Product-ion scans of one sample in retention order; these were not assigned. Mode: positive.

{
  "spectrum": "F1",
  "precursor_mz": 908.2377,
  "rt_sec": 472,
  "peaks": [[221.0836,5],[281.0523,6],[341.0207,5],[355.0705,13],[371.1039,17],[429.0902,7],[445.1178,9],[489.0616,3],[519.1396,4],[534.9680,6],[563.0898,3],[608.9966,6],[623.0565,5],[697.0565,13],[785.1262,25],[801.1656,60],[891.2160,10],[908.2437,100]]
}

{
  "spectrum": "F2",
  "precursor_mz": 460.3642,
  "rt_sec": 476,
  "peaks": [[57.0738,3],[69.0467,4],[99.0855,5],[127.1112,15],[155.1430,6],[271.1880,58],[299.1880,15],[299.2214,100],[299.2605,5],[327.2202,7],[327.2529,62],[329.9830,5],[355.2811,48],[363.3136,9],[425.3611,5],[443.2711,5],[460.3629,72]]
}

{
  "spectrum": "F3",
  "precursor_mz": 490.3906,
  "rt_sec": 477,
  "peaks": [[100.1132,27],[127.1136,8],[128.1152,6],[256.9606,3],[299.2245,4],[300.2226,8],[325.9778,4],[327.2498,31],[328.1844,5],[328.2544,52],[329.2245,4],[329.2558,70],[329.2782,4],[355.2842,6],[357.2947,6],[371.2452,18],[455.3436,4],[490.3965,100]]
}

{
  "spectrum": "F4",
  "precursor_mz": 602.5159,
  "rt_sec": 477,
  "peaks": [[88.1139,46],[212.1139,5],[212.1447,4],[328.2527,4],[384.3169,4],[385.3116,10],[440.3728,5],[483.3605,4],[602.5181,100]]
}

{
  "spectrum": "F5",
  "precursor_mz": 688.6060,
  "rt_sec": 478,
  "peaks": [[327.2900,25],[401.3309,10],[579.5307,4],[653.5717,100],[671.5732,5],[688.6124,26]]
}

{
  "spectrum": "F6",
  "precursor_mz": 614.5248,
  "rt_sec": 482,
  "peaks": [[88.1133,49],[224.1558,9],[252.9753,8],[281.0160,8],[299.0190,8],[309.2838,20],[315.2815,14],[355.2910,11],[415.2600,12],[425.3705,18],[453.3857,17],[551.3062,8],[563.3437,8],[563.3541,10],[578.5120,15],[579.5281,100],[597.3755,13],[597.4537,13]]
}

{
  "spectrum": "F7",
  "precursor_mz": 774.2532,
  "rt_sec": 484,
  "peaks": [[207.0297,9],[221.0842,41],[281.0507,22],[355.0725,11],[400.9896,33],[429.0969,14],[474.9952,8],[475.0161,10],[489.0486,23],[563.0747,30],[651.1375,90],[667.1284,8],[667.1791,100],[667.2300,14],[685.1830,8],[739.2174,24],[757.2244,10],[774.2526,10]]
}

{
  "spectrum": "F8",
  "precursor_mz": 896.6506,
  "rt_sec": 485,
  "peaks": [[219.1718,100],[393.3362,18],[784.5183,78],[840.5821,13]]
}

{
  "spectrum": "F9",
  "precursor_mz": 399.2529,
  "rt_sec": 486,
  "peaks": [[180.9750,6],[256.9630,10],[294.9269,26],[299.1544,7],[299.1691,7],[338.9663,100]]
}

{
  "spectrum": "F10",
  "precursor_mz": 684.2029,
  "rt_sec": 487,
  "peaks": [[147.0655,2],[207.0324,4],[221.0844,11],[225.0432,2],[266.9991,4],[281.0517,7],[295.1034,3],[341.0188,34],[355.0706,28],[359.0285,6],[400.9839,5],[429.0895,58],[475.0037,2],[489.0555,2],[684.2020,100]]
}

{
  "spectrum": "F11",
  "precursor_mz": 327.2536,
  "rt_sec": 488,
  "peaks": [[57.0734,13],[67.0555,1],[98.9846,7],[109.0979,1],[127.1143,9],[153.0667,6],[215.0204,7],[224.9811,9],[228.0948,4],[233.0340,1],[251.0462,11],[266.9924,14],[296.9353,1],[327.2561,100]]
}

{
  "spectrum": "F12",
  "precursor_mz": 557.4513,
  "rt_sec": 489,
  "peaks": [[59.0628,42],[102.1274,4],[167.0778,8],[167.1545,1],[540.1658,21],[557.4465,100]]
}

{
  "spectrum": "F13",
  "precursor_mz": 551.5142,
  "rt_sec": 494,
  "peaks": [[107.0499,13],[108.0551,16],[149.0566,12],[149.0652,5],[150.0628,22],[151.0617,17],[164.1161,5],[167.0671,9],[169.0750,11],[420.3568,17],[421.3595,31],[422.3639,45],[477.4097,6],[477.4237,27],[477.4887,8],[478.4243,53],[534.4879,14],[551.5160,100]]
}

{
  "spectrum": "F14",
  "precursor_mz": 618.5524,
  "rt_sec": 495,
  "peaks": [[88.0772,6],[88.1132,100],[228.2687,4]]
}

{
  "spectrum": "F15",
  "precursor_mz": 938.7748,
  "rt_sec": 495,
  "peaks": [[149.0227,10],[167.0343,4],[261.1485,3],[279.1588,6],[391.2844,100],[408.3113,5],[419.3533,16],[475.4138,33],[531.4755,6],[548.5030,56],[938.7794,29]]
}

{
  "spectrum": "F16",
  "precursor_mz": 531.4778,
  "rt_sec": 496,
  "peaks": [[88.1160,12],[105.0016,18],[149.0607,40],[273.1923,11],[327.2643,12],[341.2757,36],[342.2741,33],[356.2774,28],[356.2955,25],[369.2527,26],[370.2669,27],[370.2776,19],[384.3071,9],[419.3533,35],[471.0428,14],[471.2634,17],[475.4180,49],[531.4705,100]]
}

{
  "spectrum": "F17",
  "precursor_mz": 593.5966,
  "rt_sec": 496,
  "peaks": [[59.0638,2],[62.0615,1],[203.1001,3],[309.3242,11],[310.3070,29],[327.3273,2],[327.3406,14],[513.4177,2],[558.5425,1],[576.5623,7],[593.6028,100]]
}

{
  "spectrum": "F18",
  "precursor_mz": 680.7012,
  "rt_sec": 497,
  "peaks": [[439.2054,4],[495.2672,21],[551.3267,24],[607.3912,30],[663.4559,100],[680.6990,7]]
}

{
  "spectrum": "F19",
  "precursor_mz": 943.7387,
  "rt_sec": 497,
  "peaks": [[413.2667,100],[553.4611,32],[943.7327,59]]
}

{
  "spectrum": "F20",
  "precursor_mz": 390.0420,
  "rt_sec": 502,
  "peaks": [[57.0714,3],[127.1114,10],[155.1400,10],[201.1484,18],[229.1814,29],[355.2473,5],[355.2862,100],[373.2990,13]]
}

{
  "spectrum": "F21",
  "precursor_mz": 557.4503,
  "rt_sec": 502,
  "peaks": [[59.0625,32],[88.1136,2],[133.0748,3],[167.0829,2],[167.1212,3],[497.2108,1],[540.3035,3],[557.4484,100]]
}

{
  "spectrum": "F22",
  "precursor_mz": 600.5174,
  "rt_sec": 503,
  "peaks": [[71.0909,3],[102.1277,16],[127.1106,3],[327.2567,27],[355.2856,9],[383.3169,21],[411.3453,37],[439.3801,81],[442.3019,2],[600.5148,100]]
}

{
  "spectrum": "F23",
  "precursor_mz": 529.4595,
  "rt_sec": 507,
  "peaks": [[59.0630,20],[88.1154,2],[123.0937,1],[139.0854,2],[139.1228,26],[140.0767,1],[147.0417,10],[165.0545,14],[203.1086,7],[221.1193,17],[259.1693,22],[277.1818,2],[328.2463,1],[413.2746,1],[473.3932,14],[511.3990,3],[529.4556,100]]
}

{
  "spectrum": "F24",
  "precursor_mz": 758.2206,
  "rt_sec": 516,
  "peaks": [[147.0655,3],[149.0448,2],[207.0321,2],[221.0847,8],[266.9995,2],[281.0518,32],[295.1037,2],[299.0627,7],[326.9672,3],[341.0191,16],[355.0708,14],[359.0292,3],[415.0379,14],[429.0897,23],[503.1086,32],[741.1957,2],[755.7869,2],[758.2209,100]]
}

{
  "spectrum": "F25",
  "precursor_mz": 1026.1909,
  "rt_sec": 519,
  "peaks": [[221.0843,3],[400.9802,1],[460.9501,1],[534.9683,2],[594.9359,2],[608.9889,3],[668.9550,1],[683.0078,3],[728.9229,4],[742.9736,6],[816.9930,13],[831.0417,6],[905.0595,34],[993.1321,36],[1009.1628,11],[1026.1909,100]]
}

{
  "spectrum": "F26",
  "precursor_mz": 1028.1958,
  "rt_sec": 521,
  "peaks": [[221.0852,2],[610.9894,1],[685.0037,1],[685.0270,1],[729.9230,1],[730.9242,4],[743.9720,2],[744.9724,4],[816.9989,2],[817.9904,3],[818.9896,9],[833.0465,4],[905.0675,2],[906.0633,3],[907.0599,24],[995.1334,27],[1011.1653,17],[1028.1917,100]]
}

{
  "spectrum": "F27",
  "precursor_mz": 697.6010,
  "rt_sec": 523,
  "peaks": [[59.0642,20],[582.5334,11],[582.5533,2],[600.4568,3],[680.3851,5],[680.5894,7],[697.6085,100]]
}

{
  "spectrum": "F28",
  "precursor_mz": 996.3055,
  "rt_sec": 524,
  "peaks": [[221.0852,1],[267.0029,1],[281.0487,2],[297.0808,2],[341.0208,4],[355.0727,16],[371.1028,23],[429.0911,9],[445.1170,16],[503.1144,2],[519.1309,3],[996.3107,100]]
}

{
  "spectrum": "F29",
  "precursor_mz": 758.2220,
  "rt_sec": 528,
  "peaks": [[147.0650,1],[149.0433,1],[207.0315,1],[221.0848,2],[225.0479,1],[266.9994,1],[281.0521,12],[295.1037,1],[299.0619,2],[326.9665,1],[341.0190,5],[355.0689,5],[359.0297,1],[400.9814,1],[415.0365,3],[429.0894,8],[503.1061,13],[758.2207,100]]
}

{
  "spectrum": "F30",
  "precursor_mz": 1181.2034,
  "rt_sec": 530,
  "peaks": [[880.9465,2],[896.0070,1],[968.0126,1],[968.0460,1],[969.0311,5],[970.0289,10],[1056.1018,4],[1057.1061,7],[1058.0984,29],[1072.1289,3],[1073.1272,6],[1074.1299,31],[1132.1155,1],[1146.1699,3],[1164.1807,9],[1181.1901,100]]
}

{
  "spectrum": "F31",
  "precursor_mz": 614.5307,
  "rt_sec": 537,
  "peaks": [[88.1134,51],[281.0140,15],[295.0315,6],[313.2737,12],[327.2519,4],[341.3035,13],[415.2641,6],[425.3581,9],[439.3698,6],[453.3939,9],[453.4146,4],[549.3266,5],[563.3374,17],[579.3804,18],[579.5358,50],[597.3803,18],[597.4544,6],[614.5329,100]]
}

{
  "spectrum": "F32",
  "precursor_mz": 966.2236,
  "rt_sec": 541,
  "peaks": [[221.0863,4],[400.9749,4],[534.9681,5],[594.9374,5],[623.0441,4],[668.9400,6],[682.9941,3],[740.0201,3],[757.0206,14],[757.0757,3],[771.0712,4],[845.1015,30],[933.1593,28],[933.1816,7],[933.2139,5],[949.1579,5],[949.1974,23],[966.2278,100]]
}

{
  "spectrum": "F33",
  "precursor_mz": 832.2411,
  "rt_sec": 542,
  "peaks": [[147.0653,2],[207.0318,1],[221.0843,10],[266.9991,2],[281.0513,16],[295.1035,2],[299.0614,3],[341.0184,6],[355.0703,49],[400.9835,2],[415.0364,7],[429.0883,11],[489.0554,2],[503.1080,11],[577.1257,5],[815.2119,3],[829.5648,2],[832.2374,100]]
}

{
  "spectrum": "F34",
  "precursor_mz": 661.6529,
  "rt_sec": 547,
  "peaks": [[346.3366,7],[360.3499,8],[626.6141,100],[661.6513,15]]
}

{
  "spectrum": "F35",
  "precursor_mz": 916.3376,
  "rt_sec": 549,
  "peaks": [[102.1280,47],[268.9814,4],[486.9669,3],[587.1977,6],[706.7541,10],[711.3729,3],[811.4103,7],[814.3945,58],[814.4179,41],[814.4413,23],[821.4739,4],[839.4465,4],[839.4935,7],[881.5439,4],[881.5732,4],[916.3414,100]]
}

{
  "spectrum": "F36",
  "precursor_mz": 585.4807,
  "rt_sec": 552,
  "peaks": [[59.0629,34],[195.1501,3],[283.2630,4],[297.2834,3],[311.2899,3],[312.3024,6],[446.9784,3],[465.2571,2],[498.2827,4],[508.3149,2],[508.3371,5],[523.0865,3],[525.2239,4],[525.3259,3],[525.3551,4],[526.3518,3],[568.5666,3],[585.4850,100]]
}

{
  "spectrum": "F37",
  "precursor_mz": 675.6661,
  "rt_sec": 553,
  "peaks": [[360.3528,37],[640.6278,100],[675.6653,10]]
}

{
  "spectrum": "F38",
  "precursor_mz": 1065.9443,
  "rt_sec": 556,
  "peaks": [[149.0231,10],[167.0340,3],[261.1480,3],[279.1588,7],[360.3513,4],[391.2843,100],[408.3115,3],[640.6268,70],[658.6397,4],[675.6652,26],[1065.9365,20]]
}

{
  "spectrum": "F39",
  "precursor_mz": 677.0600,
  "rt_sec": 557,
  "peaks": [[360.3527,21],[361.3565,24],[640.6285,4],[641.6295,100],[643.2885,3],[659.6423,4]]
}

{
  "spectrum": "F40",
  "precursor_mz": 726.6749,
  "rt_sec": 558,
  "peaks": [[69.0476,70],[69.9545,4],[88.1191,5],[335.1304,20],[336.1328,12],[471.0595,3],[726.6753,100]]
}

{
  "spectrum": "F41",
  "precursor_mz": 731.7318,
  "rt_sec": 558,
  "peaks": [[74.0619,2],[74.0980,19],[102.1279,1],[237.2343,4],[360.3442,3],[731.7272,100]]
}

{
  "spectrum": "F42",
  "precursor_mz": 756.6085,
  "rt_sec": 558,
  "peaks": [[337.2415,17],[355.2533,6],[397.2943,2],[696.5859,36],[714.5836,1],[756.6064,100]]
}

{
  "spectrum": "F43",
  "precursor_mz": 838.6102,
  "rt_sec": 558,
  "peaks": [[419.2442,11],[680.6284,7],[761.5049,6],[773.5445,5],[778.5899,100],[791.5441,4],[838.6102,38]]
}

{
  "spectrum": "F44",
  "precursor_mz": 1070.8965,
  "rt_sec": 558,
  "peaks": [[413.2666,94],[680.6210,100],[1070.8988,83]]
}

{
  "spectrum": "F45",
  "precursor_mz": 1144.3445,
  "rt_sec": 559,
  "peaks": [[221.0858,1],[267.0052,1],[281.0500,2],[297.0814,1],[299.0664,1],[341.0215,3],[355.0702,11],[371.1019,14],[413.2642,1],[429.0900,6],[445.1186,11],[503.1107,2],[519.1401,4],[593.1624,1],[680.6202,2],[741.2002,1],[1144.3470,100]]
}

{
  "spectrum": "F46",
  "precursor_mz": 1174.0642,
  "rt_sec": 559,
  "peaks": [[327.2525,16],[355.2827,25],[516.4254,100],[640.6246,15],[675.6642,5]]
}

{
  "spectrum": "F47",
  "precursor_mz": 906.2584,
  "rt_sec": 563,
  "peaks": [[207.0324,1],[221.0849,6],[281.0519,6],[295.1044,3],[299.0628,1],[341.0192,8],[355.0713,22],[359.0298,1],[369.1228,1],[415.0378,2],[429.0901,32],[489.0569,1],[503.1088,4],[577.1271,1],[651.1459,1],[889.2303,3],[903.3458,1],[906.2589,100]]
}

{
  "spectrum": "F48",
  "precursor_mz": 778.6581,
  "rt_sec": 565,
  "peaks": [[209.0134,4],[221.0472,14],[237.0425,9],[461.2916,4],[473.3279,22],[479.3010,3],[489.3240,5],[491.3402,17],[507.3265,5],[713.5801,4],[725.6091,4],[743.6174,100],[761.6295,29],[778.6558,73]]
}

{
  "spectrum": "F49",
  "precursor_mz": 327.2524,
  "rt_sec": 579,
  "peaks": [[57.0726,9],[67.0543,1],[77.0446,2],[89.1164,2],[109.1029,1],[127.1119,10],[152.0621,2],[153.0623,1],[168.0587,2],[189.0508,1],[215.0313,2],[224.9765,17],[233.0367,2],[250.9993,3],[251.0537,2],[266.9896,33],[310.3098,2],[327.2512,100]]
}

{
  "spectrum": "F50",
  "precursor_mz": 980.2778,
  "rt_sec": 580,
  "peaks": [[147.0654,1],[207.0317,1],[221.0843,7],[281.0514,14],[295.1034,3],[299.0618,3],[341.0185,7],[355.0702,18],[359.0291,1],[369.1215,2],[415.0369,5],[429.0887,27],[489.0557,1],[503.1075,23],[725.1641,1],[963.2488,6],[977.1302,2],[980.2747,100]]
}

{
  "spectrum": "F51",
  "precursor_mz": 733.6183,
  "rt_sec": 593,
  "peaks": [[59.0639,10],[88.1130,6],[309.2197,2],[493.3513,1],[579.5280,12],[673.5530,7],[698.7020,7],[733.6157,100]]
}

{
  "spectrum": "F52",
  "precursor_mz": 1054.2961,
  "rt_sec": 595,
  "peaks": [[207.0323,1],[221.0844,7],[281.0515,11],[295.1033,4],[299.0622,3],[341.0183,4],[355.0702,26],[369.1223,3],[415.0368,4],[429.0898,18],[489.0574,1],[503.1084,17],[577.1259,6],[799.1838,1],[1021.2390,1],[1037.2716,8],[1050.8992,2],[1054.2953,100]]
}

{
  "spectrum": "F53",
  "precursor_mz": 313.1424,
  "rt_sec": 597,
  "peaks": [[62.9854,8],[91.0558,43],[117.9919,8],[149.0226,100],[205.0859,24],[226.9895,13],[234.9010,7],[271.9370,4],[271.9468,12],[313.1411,13]]
}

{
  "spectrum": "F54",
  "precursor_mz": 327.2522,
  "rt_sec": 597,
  "peaks": [[57.0726,8],[88.1139,2],[95.0855,2],[102.1326,2],[127.1101,10],[127.1260,2],[151.0552,3],[153.0723,4],[215.0209,3],[224.9815,15],[251.0341,3],[251.0520,3],[266.9903,50],[327.2536,100]]
}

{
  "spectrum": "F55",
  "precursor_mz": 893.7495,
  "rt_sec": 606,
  "peaks": [[323.0985,10],[324.0948,7],[339.0969,3],[340.0955,3],[575.3743,9],[576.3796,16],[591.3694,4],[592.3752,6],[594.3897,7],[800.6409,5],[816.6323,8],[828.6601,75],[833.5445,6],[845.6817,3],[846.6759,57],[858.7084,100],[876.7187,46],[893.7417,98]]
}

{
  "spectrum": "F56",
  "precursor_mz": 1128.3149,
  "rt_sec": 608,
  "peaks": [[207.0322,1],[221.0844,5],[281.0516,6],[295.1036,3],[299.0618,2],[341.0186,3],[355.0706,18],[369.1223,3],[415.0368,2],[429.0893,21],[489.0545,1],[503.1081,9],[577.1270,3],[651.1458,2],[1095.2576,1],[1111.2898,8],[1124.6833,2],[1128.3127,100]]
}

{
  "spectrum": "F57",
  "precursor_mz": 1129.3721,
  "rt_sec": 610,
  "peaks": [[221.0844,30],[222.0850,8],[281.0513,35],[282.0523,11],[295.1040,16],[341.0178,17],[355.0708,97],[356.0717,50],[369.1229,11],[415.0367,9],[429.0895,100],[430.0905,64],[503.1077,36],[504.1085,30],[577.1234,10],[578.1264,11],[1112.2921,52],[1125.6837,12]]
}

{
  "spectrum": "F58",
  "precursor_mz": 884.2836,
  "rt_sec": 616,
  "peaks": [[575.5025,1],[578.8157,3],[579.8221,23],[580.8299,20],[581.8327,8],[582.8314,1],[610.8644,1],[611.8774,13],[612.8839,11],[613.8936,5],[884.2803,100]]
}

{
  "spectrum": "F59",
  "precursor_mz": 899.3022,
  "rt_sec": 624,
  "peaks": [[287.2347,1],[575.4980,1],[577.5178,9],[593.8388,2],[594.8436,17],[595.8495,18],[596.8570,12],[597.8615,5],[598.8656,1],[599.5033,4],[601.5171,2],[603.5371,1],[610.8727,10],[611.8769,10],[612.8830,5],[625.5151,3],[881.7577,2],[899.3054,100]]
}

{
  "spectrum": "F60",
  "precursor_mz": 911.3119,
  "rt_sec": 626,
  "peaks": [[605.8425,2],[606.8474,19],[607.8531,23],[608.8600,21],[609.8660,17],[610.8738,13],[611.8766,11],[612.8839,5],[613.8943,2],[911.3085,100]]
}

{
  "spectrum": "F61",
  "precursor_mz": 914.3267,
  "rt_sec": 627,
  "peaks": [[608.8590,6],[609.8662,52],[610.8730,56],[611.8787,46],[612.8856,27],[613.8908,12],[914.3251,100]]
}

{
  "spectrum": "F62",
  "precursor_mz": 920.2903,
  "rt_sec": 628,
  "peaks": [[613.8906,40],[614.8946,96],[615.8972,100],[616.9007,6]]
}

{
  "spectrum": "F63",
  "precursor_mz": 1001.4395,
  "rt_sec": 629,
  "peaks": [[102.1288,26],[103.1323,1],[919.2828,10],[1001.4362,100]]
}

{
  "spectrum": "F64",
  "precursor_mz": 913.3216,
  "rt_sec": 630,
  "peaks": [[607.8522,2],[608.8603,27],[609.8663,32],[610.8726,26],[611.8788,18],[612.8843,11],[613.8880,5],[913.3203,100]]
}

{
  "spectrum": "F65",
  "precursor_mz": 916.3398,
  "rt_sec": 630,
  "peaks": [[610.8720,10],[611.8785,69],[612.8854,65],[613.8912,30],[614.8943,4],[916.3362,100]]
}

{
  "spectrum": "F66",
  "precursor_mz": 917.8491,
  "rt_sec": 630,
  "peaks": [[611.8777,9],[612.8856,100],[613.8927,63],[614.8945,7]]
}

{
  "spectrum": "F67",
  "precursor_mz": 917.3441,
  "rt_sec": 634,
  "peaks": [[611.8788,5],[612.8861,58],[613.8924,34],[614.8959,3],[917.3463,100]]
}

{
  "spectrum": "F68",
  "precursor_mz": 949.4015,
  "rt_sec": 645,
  "peaks": [[612.8829,14],[613.8912,9],[643.9380,2],[644.9404,31],[645.9435,14],[949.3975,100]]
}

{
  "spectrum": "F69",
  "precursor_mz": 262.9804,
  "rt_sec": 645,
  "peaks": [[82.9986,6],[98.9801,9],[101.0126,13],[104.9919,48],[119.0170,4],[142.0277,3],[143.0169,13],[161.0658,8],[180.9770,26],[203.0557,12],[262.9797,100]]
}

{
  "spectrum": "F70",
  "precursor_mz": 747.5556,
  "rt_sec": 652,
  "peaks": [[147.1151,2],[161.1309,2],[233.2336,2],[243.2063,1],[273.2571,1],[287.2814,1],[319.1948,18],[337.2000,4],[369.3529,26],[379.2151,10],[379.2423,1],[687.2205,3],[747.5624,100]]
}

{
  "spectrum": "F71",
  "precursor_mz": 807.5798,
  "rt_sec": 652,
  "peaks": [[319.1933,13],[337.2039,4],[369.3484,20],[379.2147,7],[747.5588,100],[748.5377,4],[748.5626,5],[772.4443,6],[807.5859,24]]
}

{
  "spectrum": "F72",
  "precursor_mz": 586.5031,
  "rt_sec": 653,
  "peaks": [[59.0654,4],[88.1138,75],[102.1307,3],[133.0819,3],[177.1158,6],[383.3213,8],[397.3020,11],[425.3547,12],[425.3683,10],[569.4216,13],[584.6428,8],[586.5070,100]]
}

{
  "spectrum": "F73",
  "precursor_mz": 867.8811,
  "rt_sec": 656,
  "peaks": [[253.2530,4],[578.6751,4],[579.5327,75],[580.5364,100],[582.1142,7],[865.0286,4]]
}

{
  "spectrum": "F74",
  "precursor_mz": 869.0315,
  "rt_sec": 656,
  "peaks": [[579.5349,48],[580.5371,96],[581.5398,100]]
}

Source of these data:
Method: positive mode
Run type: pooled QC
Data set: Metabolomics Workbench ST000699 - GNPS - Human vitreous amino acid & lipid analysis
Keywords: Metabolomics Workbench, ST000699, MS analysis
